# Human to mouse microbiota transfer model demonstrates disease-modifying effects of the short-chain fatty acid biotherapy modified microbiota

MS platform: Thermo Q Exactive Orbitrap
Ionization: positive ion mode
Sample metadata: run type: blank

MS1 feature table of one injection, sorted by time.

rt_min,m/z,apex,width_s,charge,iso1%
11.11,173.129,8.7e4,8,-,-
11.12,212.061,3.2e5,13,-,-
11.12,340.190,1.9e5,10,-,-
11.12,450.196,1.9e5,55,-,-
11.12,212.137,1.8e5,15,-,-
11.12,658.778,1.2e5,6,-,-
11.12,171.121,1.2e5,4,-,-
11.12,187.145,1.1e5,41,-,-
11.14,240.145,2.3e5,91,-,-
11.14,1220.725,1.5e5,8,-,-
11.14,210.150,1.2e5,8,-,-
11.14,193.096,1.1e5,14,-,-
11.14,398.230,9.3e4,15,-,-
11.16,212.112,3.1e5,113,-,-
11.16,342.266,1.7e5,11,-,-
11.16,213.179,1.6e5,54,-,-
11.16,150.027,1.4e5,24,-,-
11.16,379.237,1.2e5,10,-,-
11.16,127.087,1.0e5,18,-,-
11.17,88.076,2.7e5,30,-,-
11.17,486.837,1.8e5,24,-,-
11.17,343.154,1.6e5,48,-,-
11.17,362.743,1.3e5,18,-,-
11.17,302.565,1.3e5,7,-,-
11.17,86.060,1.2e5,19,-,-
11.19,132.130,4.2e5,8,-,-
11.19,132.091,1.8e5,18,-,-
11.19,413.861,1.5e5,24,-,-
11.19,193.134,1.2e5,17,-,-
11.19,226.108,1.0e5,38,-,-
11.19,105.043,9.1e4,16,-,-
11.20,225.197,1.3e5,36,-,-
11.20,233.916,1.1e5,9,-,-
11.20,144.102,9.9e4,12,-,-
11.22,128.963,2.2e5,27,-,-
11.22,100.112,1.8e5,6,-,-
11.22,392.288,1.5e5,66,-,-
11.22,128.946,1.4e5,7,-,-
11.22,147.169,1.1e5,13,-,-
11.22,212.054,1.1e5,7,-,-
